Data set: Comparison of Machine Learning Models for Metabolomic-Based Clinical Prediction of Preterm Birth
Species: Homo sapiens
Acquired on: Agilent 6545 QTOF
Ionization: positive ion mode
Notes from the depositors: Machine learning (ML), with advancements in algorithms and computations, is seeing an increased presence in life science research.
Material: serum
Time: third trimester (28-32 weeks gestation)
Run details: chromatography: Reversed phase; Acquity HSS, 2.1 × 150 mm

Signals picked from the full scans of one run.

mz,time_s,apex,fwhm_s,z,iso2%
329.246,733,5.0e3,4,1,-
563.354,734,2.2e3,4,1,-
441.199,734,1.2e3,6,1,-
453.153,734,9.5e2,6,1,-
333.275,734,8.7e2,5,-,-
91.504,734,3.9e3,139,-,-
509.380,734,2.1e3,4,1,-
123.091,735,2.8e3,259,-,-
352.177,736,6.0e3,5,1,33
311.150,736,2.3e3,5,1,33
535.395,736,1.3e3,4,1,-
520.579,738,1.0e3,10,-,-
490.352,739,3.0e3,4,1,-
85.941,739,1.3e3,7,-,-
99.968,739,2.9e3,6,-,-
462.320,739,8.5e2,5,-,-
508.579,740,1.1e3,9,-,-
832.576,740,1.5e3,2,1,-
122.096,740,1.4e3,152,-,-
467.275,740,1.6e3,5,1,-
804.544,741,1.1e3,3,1,-
487.337,741,1.5e3,5,1,-
305.246,741,6.0e3,4,1,-
489.353,741,3.5e3,6,-,-
451.301,741,2.4e3,3,-,-
557.378,742,1.6e3,5,-,-
511.335,742,1.4e3,4,-,-
539.368,742,1.1e3,5,-,-
467.371,742,9.7e2,6,1,-
459.343,742,9.6e2,4,-,-
559.395,742,3.1e3,4,-,-
349.210,742,3.1e3,4,1,-
417.197,742,1.5e3,4,1,-
365.160,742,1.2e3,6,1,-
513.352,742,1.0e3,5,1,-
140.068,742,2.3e3,5,-,-
485.321,742,1.1e3,4,-,-
429.153,743,1.8e3,7,1,-
568.564,744,1.2e3,8,1,-
535.395,744,5.0e3,5,1,-
737.443,745,1.9e3,3,1,-
381.203,745,1.9e3,5,1,-
544.383,746,8.9e2,3,1,-
521.307,746,2.1e3,4,1,-
126.967,746,1.3e3,5,-,-
101.964,746,1.3e3,4,-,-
186.980,746,4.4e3,5,1,12
139.987,746,2.1e3,6,-,-
140.995,746,1.9e3,5,-,-
115.964,746,1.5e3,5,-,-
114.956,746,1.1e3,5,-,-
141.983,746,8.7e2,4,-,-
143.959,747,5.7e3,5,-,-
145.954,747,2.5e3,5,-,-
100.956,747,2.1e3,5,-,-
142.991,747,9.6e2,4,-,-
435.270,748,9.8e2,5,-,-
548.393,748,8.7e2,4,1,-
525.317,748,4.4e3,3,1,9
451.301,748,3.5e3,4,1,-
140.068,749,2.5e3,7,-,-
343.221,749,2.0e3,3,1,-
354.299,749,9.3e2,5,-,-
951.562,749,8.7e2,5,1,-
559.395,749,5.8e3,4,1,-
507.363,749,2.0e3,3,1,-
398.263,749,1.3e3,3,1,-
325.210,749,1.1e3,4,-,-
707.374,749,1.1e3,4,1,39
529.346,749,9.8e2,4,1,-
537.349,749,9.0e2,4,-,-
513.353,749,5.6e3,3,1,-
515.368,749,2.2e3,4,1,-
437.192,749,2.0e3,9,1,-
90.976,749,1.8e3,5,-,-
633.468,749,1.7e3,4,1,-
281.247,749,1.6e3,4,1,-
541.384,749,1.5e3,6,1,-
425.135,749,1.1e3,3,1,-
441.295,749,9.2e2,6,-,-
507.303,749,8.8e2,5,-,-
485.320,750,3.9e3,4,1,-
511.335,750,2.6e3,5,1,-
461.322,750,2.4e3,4,1,-
491.368,750,1.8e3,4,1,-
533.379,750,1.6e3,4,1,-
539.368,750,1.4e3,5,1,-
475.337,750,1.4e3,3,1,-
579.360,750,1.2e3,4,1,-
581.376,750,1.2e3,4,1,-
631.451,750,1.0e3,5,1,-
393.197,750,9.3e2,4,-,-
557.378,750,6.5e3,3,1,-
615.457,750,2.6e3,3,1,15
405.153,750,2.1e3,8,1,37
561.410,750,4.8e3,5,1,18
338.169,750,3.5e3,8,-,-
583.392,750,1.2e3,6,1,-
637.438,750,9.8e2,3,1,-
487.338,751,5.5e3,7,-,-
531.362,751,5.2e3,3,1,-
226.951,751,2.3e3,7,-,-
517.384,751,1.3e3,7,-,-
635.483,751,1.5e3,4,1,-
553.344,751,1.2e3,4,1,-
488.341,752,1.5e3,6,-,-
381.203,753,1.6e3,5,1,43
477.353,754,2.0e3,4,1,-
69.994,754,1.6e3,12,-,-
115.964,756,1.3e3,10,-,-
114.956,756,1.0e3,11,-,-
186.980,757,4.2e3,11,-,-
536.611,757,1.0e3,11,-,-
143.959,757,6.1e3,11,-,-
535.395,757,4.7e3,4,1,-
139.987,757,1.9e3,10,-,-
98.961,758,5.9e3,11,-,-
140.995,758,2.1e3,11,-,-
126.967,758,1.2e3,11,-,-
85.941,758,1.0e3,12,-,-
142.991,758,8.8e2,10,-,-
145.954,758,2.2e3,11,-,-
281.247,758,8.9e2,4,-,-
99.968,758,2.8e3,11,-,-
284.910,758,1.1e3,9,-,-
100.956,760,2.2e3,11,-,-
101.964,760,1.1e3,13,-,-
243.884,760,1.7e3,9,-,-
387.181,761,1.6e3,3,1,35
460.267,762,1.2e3,23,-,-
533.379,763,9.0e2,5,1,-
561.411,764,4.1e3,5,1,-
487.338,764,1.9e3,3,1,-
615.457,764,1.7e3,5,1,-
409.327,765,1.3e3,3,1,-
541.384,765,1.1e3,6,1,-
296.293,765,1.1e3,5,-,-
491.309,766,1.1e3,5,1,-
535.323,767,4.9e3,3,1,6
558.398,767,2.5e3,3,1,-
530.367,767,1.1e3,3,1,-
552.633,768,1.5e3,14,-,-
479.311,771,1.3e3,4,1,-
502.387,771,2.1e3,3,1,-
469.387,774,6.4e3,3,1,5
514.445,774,3.2e3,3,1,-
521.418,774,2.4e3,6,1,-
584.486,777,1.5e3,5,1,-
559.129,777,1.2e3,2,1,-
554.174,777,1.0e3,2,1,-
535.333,778,1.4e3,7,1,-
542.386,778,1.3e3,5,-,-
519.401,778,1.1e3,7,1,-
559.394,778,3.6e3,3,1,-
591.385,778,3.3e3,6,1,-
519.306,778,1.9e3,3,1,-
605.375,778,1.8e3,4,1,-
511.335,778,2.0e3,5,1,-
543.399,778,1.7e3,5,1,-
635.483,778,1.1e3,5,1,-
581.375,778,8.8e2,4,-,-
535.394,778,8.8e2,6,-,-
541.384,779,3.1e3,5,-,-
614.447,779,1.2e3,6,-,-
107.966,779,1.0e3,22,-,-
281.247,779,9.9e2,4,-,-
489.353,779,4.2e3,5,1,-
158.963,779,2.6e3,9,-,-
537.351,779,1.7e3,5,1,-
586.502,779,1.5e3,5,-,-
516.372,779,1.4e3,5,-,-
633.468,779,1.3e3,5,1,-
317.268,779,9.0e2,4,-,-
493.325,779,2.5e3,5,1,-
635.423,779,1.1e3,6,-,-
558.471,779,9.0e2,5,1,-
613.442,780,3.6e3,5,-,-
90.976,780,2.8e3,5,-,-
437.192,780,1.7e3,8,-,-
675.377,780,1.0e3,4,1,-
469.324,780,8.6e2,5,-,-
515.369,780,5.0e3,5,-,-
140.068,780,2.1e3,7,-,-
449.140,780,9.9e2,5,-,-
631.452,780,8.5e2,6,1,-
539.367,780,1.6e3,5,1,-
226.951,781,5.3e3,7,-,-
517.383,781,1.6e3,5,1,-
613.367,781,9.1e2,6,1,-
637.439,781,9.5e2,7,1,-
395.219,782,5.9e3,8,1,37
294.937,782,8.6e2,99,-,-
406.328,784,4.2e3,7,1,-
90.507,784,1.6e3,4,-,-
514.445,784,1.4e3,4,1,-
99.968,785,1.3e3,4,-,-
469.387,785,1.3e3,5,1,-
184.985,785,5.0e3,4,-,-
143.959,785,2.8e3,4,-,-
186.980,785,1.7e3,4,-,-
